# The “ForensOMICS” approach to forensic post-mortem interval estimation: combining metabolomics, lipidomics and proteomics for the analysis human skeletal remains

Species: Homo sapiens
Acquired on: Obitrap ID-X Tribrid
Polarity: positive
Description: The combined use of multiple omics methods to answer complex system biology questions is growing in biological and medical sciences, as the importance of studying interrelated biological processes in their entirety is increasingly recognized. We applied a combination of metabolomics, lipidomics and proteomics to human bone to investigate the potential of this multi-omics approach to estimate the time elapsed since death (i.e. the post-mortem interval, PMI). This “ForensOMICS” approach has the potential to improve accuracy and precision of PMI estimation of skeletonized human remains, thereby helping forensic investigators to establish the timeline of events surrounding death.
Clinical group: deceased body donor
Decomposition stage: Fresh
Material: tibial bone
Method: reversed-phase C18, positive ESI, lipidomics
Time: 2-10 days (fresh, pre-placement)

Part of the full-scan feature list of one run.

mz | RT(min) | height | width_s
829.727 | 13.39 | 6.3e5 | 10
736.611 | 13.39 | 5.3e5 | 5
851.717 | 13.40 | 3.0e6 | 3
936.750 | 13.40 | 2.7e6 | 3
952.816 | 13.40 | 2.7e6 | 3
887.752 | 13.40 | 2.1e6 | 4
848.697 | 13.40 | 2.0e6 | 3
780.673 | 13.40 | 2.0e6 | 3
929.763 | 13.40 | 1.9e6 | 3
982.829 | 13.40 | 1.9e6 | 11
767.661 | 13.40 | 1.7e6 | 3
953.745 | 13.40 | 1.6e6 | 11
754.657 | 13.40 | 1.5e6 | 4
806.652 | 13.40 | 1.5e6 | 3
768.636 | 13.40 | 1.4e6 | 4
827.714 | 13.40 | 1.4e6 | 3
980.815 | 13.40 | 1.4e6 | 6
824.698 | 13.40 | 1.3e6 | 3
756.634 | 13.40 | 1.3e6 | 4
832.705 | 13.40 | 1.3e6 | 11
976.818 | 13.40 | 1.3e6 | 3
818.688 | 13.40 | 1.3e6 | 3
791.661 | 13.40 | 1.2e6 | 9
794.686 | 13.40 | 1.2e6 | 3
784.662 | 13.40 | 1.1e6 | 4
990.796 | 13.40 | 1.0e6 | 4
864.693 | 13.40 | 9.9e5 | 11
843.709 | 13.40 | 9.9e5 | 3
942.740 | 13.40 | 9.4e5 | 7
795.655 | 13.40 | 9.3e5 | 14
867.709 | 13.40 | 8.7e5 | 4
817.712 | 13.40 | 8.6e5 | 8
577.520 | 13.40 | 7.7e5 | 3
802.658 | 13.40 | 7.2e5 | 7
841.694 | 13.40 | 6.6e5 | 7
901.727 | 13.40 | 6.6e5 | 3
904.697 | 13.42 | 1.8e6 | 16
853.805 | 13.42 | 1.4e6 | 6
620.438 | 13.42 | 8.3e5 | 5
920.865 | 13.42 | 7.8e5 | 5
887.611 | 13.42 | 7.6e5 | 15
640.538 | 13.42 | 7.0e5 | 7
936.878 | 13.42 | 5.1e5 | 5
884.778 | 13.43 | 1.7e6 | 8
646.471 | 13.43 | 9.6e5 | 5
636.448 | 13.43 | 5.3e5 | 3
885.720 | 13.45 | 7.0e5 | 2
918.739 | 13.46 | 3.5e6 | 2
911.734 | 13.46 | 3.5e6 | 2
945.759 | 13.46 | 3.3e6 | 2
810.681 | 13.46 | 3.2e6 | 2
844.740 | 13.46 | 3.2e6 | 2
936.749 | 13.46 | 3.1e6 | 2
865.769 | 13.46 | 3.1e6 | 2
869.725 | 13.46 | 3.0e6 | 2
764.641 | 13.46 | 3.0e6 | 2
870.755 | 13.46 | 3.0e6 | 2
834.719 | 13.46 | 2.9e6 | 2
962.766 | 13.46 | 2.8e6 | 2
912.763 | 13.46 | 2.6e6 | 2
663.456 | 13.46 | 2.5e6 | 6
894.739 | 13.46 | 2.4e6 | 2
992.850 | 13.46 | 2.4e6 | 2
712.510 | 13.46 | 2.3e6 | 2
616.460 | 13.46 | 2.2e6 | 4
816.708 | 13.46 | 2.2e6 | 2
754.621 | 13.46 | 2.1e6 | 2
795.728 | 13.46 | 2.1e6 | 2
909.716 | 13.46 | 2.0e6 | 2
927.729 | 13.46 | 2.0e6 | 2
961.827 | 13.46 | 2.0e6 | 5
972.786 | 13.46 | 1.9e6 | 2
849.700 | 13.46 | 1.9e6 | 2
837.738 | 13.46 | 1.9e6 | 2
796.667 | 13.46 | 1.9e6 | 2
880.116 | 13.46 | 1.8e6 | 2
974.801 | 13.46 | 1.8e6 | 2
955.763 | 13.46 | 1.8e6 | 2
920.824 | 13.46 | 1.8e6 | 3
858.719 | 13.46 | 1.7e6 | 2
836.733 | 13.46 | 1.7e6 | 2
822.682 | 13.46 | 1.7e6 | 2
772.616 | 13.46 | 1.7e6 | 2
734.524 | 13.46 | 1.6e6 | 2
902.128 | 13.46 | 1.6e6 | 2
788.611 | 13.46 | 1.5e6 | 2
945.651 | 13.46 | 1.5e6 | 2
954.754 | 13.46 | 1.4e6 | 3
956.793 | 13.46 | 1.4e6 | 6
935.732 | 13.46 | 1.3e6 | 3
639.577 | 13.46 | 1.3e6 | 3
603.535 | 13.46 | 1.3e6 | 2
524.376 | 13.46 | 1.3e6 | 3
683.002 | 13.46 | 1.2e6 | 2
806.688 | 13.46 | 1.2e6 | 3
863.793 | 13.46 | 1.2e6 | 3
673.495 | 13.46 | 1.1e6 | 3
924.143 | 13.46 | 1.1e6 | 3
1185.849 | 13.46 | 1.1e6 | 3
738.662 | 13.46 | 1.1e6 | 2
497.426 | 13.46 | 1.0e6 | 2
700.557 | 13.46 | 1.0e6 | 2
868.728 | 13.46 | 9.8e5 | 6
977.823 | 13.46 | 9.8e5 | 2
839.681 | 13.46 | 9.5e5 | 2
888.112 | 13.46 | 9.4e5 | 2
602.445 | 13.46 | 9.3e5 | 3
821.670 | 13.46 | 8.9e5 | 6
834.681 | 13.46 | 8.4e5 | 2
752.604 | 13.46 | 8.3e5 | 3
598.454 | 13.46 | 8.0e5 | 4
563.739 | 13.46 | 7.7e5 | 3
638.975 | 13.46 | 7.2e5 | 8
943.815 | 13.46 | 6.9e5 | 5
513.890 | 13.46 | 6.2e5 | 4
476.308 | 13.46 | 6.2e5 | 3
944.828 | 13.48 | 1.2e6 | 8
963.842 | 13.48 | 1.1e6 | 2
558.419 | 13.48 | 5.5e5 | 2
539.051 | 13.48 | 5.2e5 | 3
860.809 | 13.49 | 1.6e6 | 6
915.785 | 13.51 | 3.6e6 | 2
863.754 | 13.51 | 3.1e6 | 2
1008.846 | 13.51 | 1.3e6 | 4
844.088 | 13.51 | 1.1e6 | 2
978.833 | 13.51 | 1.0e6 | 6
395.358 | 13.51 | 9.0e5 | 2
519.379 | 13.51 | 8.4e5 | 3
651.458 | 13.51 | 8.0e5 | 3
746.528 | 13.51 | 6.6e5 | 3
629.505 | 13.51 | 6.5e5 | 2
453.400 | 13.51 | 6.4e5 | 4
572.464 | 13.51 | 6.4e5 | 5
717.522 | 13.51 | 6.1e5 | 9
616.962 | 13.51 | 6.0e5 | 3
684.564 | 13.51 | 6.0e5 | 9
864.626 | 13.51 | 5.5e5 | 4
704.544 | 13.51 | 5.3e5 | 5
861.813 | 13.53 | 1.1e6 | 4
886.825 | 13.53 | 9.9e5 | 6
834.794 | 13.53 | 7.9e5 | 5
866.819 | 13.53 | 6.1e5 | 3
548.505 | 13.53 | 5.2e5 | 5
810.681 | 13.55 | 1.1e6 | 5
871.755 | 13.55 | 6.6e5 | 4
636.782 | 13.56 | 6.1e5 | 8
911.732 | 13.58 | 1.9e6 | 3
780.636 | 13.58 | 1.4e6 | 3
909.716 | 13.58 | 1.3e6 | 3
927.727 | 13.58 | 1.1e6 | 3
885.718 | 13.58 | 9.2e5 | 4
926.810 | 13.58 | 8.0e5 | 5
622.106 | 13.58 | 7.9e5 | 5
864.765 | 13.59 | 3.5e6 | 3
808.667 | 13.59 | 3.5e6 | 5
938.763 | 13.59 | 3.3e6 | 3
876.728 | 13.59 | 3.3e6 | 2
902.745 | 13.59 | 3.2e6 | 2
851.789 | 13.59 | 3.1e6 | 5
964.782 | 13.59 | 3.0e6 | 2
853.730 | 13.59 | 2.9e6 | 3
852.728 | 13.59 | 2.8e6 | 2
944.755 | 13.59 | 2.4e6 | 2
870.756 | 13.59 | 2.2e6 | 2
886.750 | 13.59 | 2.2e6 | 2
766.656 | 13.59 | 2.2e6 | 5
937.750 | 13.59 | 2.1e6 | 3
792.672 | 13.59 | 2.1e6 | 5
855.744 | 13.59 | 2.1e6 | 2
897.758 | 13.59 | 2.0e6 | 3
850.713 | 13.59 | 1.9e6 | 3
1124.826 | 13.59 | 1.8e6 | 2
1036.773 | 13.59 | 1.8e6 | 2
851.715 | 13.59 | 1.8e6 | 3
962.766 | 13.59 | 1.8e6 | 3
860.734 | 13.59 | 1.7e6 | 5
794.724 | 13.59 | 1.7e6 | 3
936.747 | 13.59 | 1.7e6 | 3
792.710 | 13.59 | 1.7e6 | 3
1168.852 | 13.59 | 1.6e6 | 3
918.740 | 13.59 | 1.5e6 | 5
894.738 | 13.59 | 1.5e6 | 3
819.728 | 13.59 | 1.4e6 | 6
764.641 | 13.59 | 1.4e6 | 4
1052.769 | 13.59 | 1.4e6 | 2
982.828 | 13.59 | 1.3e6 | 4
966.838 | 13.59 | 1.2e6 | 3
964.716 | 13.59 | 1.1e6 | 3
790.657 | 13.59 | 1.1e6 | 2
638.573 | 13.59 | 1.1e6 | 5
1096.795 | 13.59 | 1.1e6 | 2
754.621 | 13.59 | 1.1e6 | 4
1081.803 | 13.59 | 1.0e6 | 3
955.760 | 13.59 | 9.1e5 | 5
738.626 | 13.59 | 8.8e5 | 2
893.723 | 13.59 | 8.6e5 | 3
1140.822 | 13.59 | 8.5e5 | 4
949.721 | 13.59 | 8.5e5 | 2
1008.742 | 13.59 | 8.5e5 | 2
804.673 | 13.59 | 8.1e5 | 2
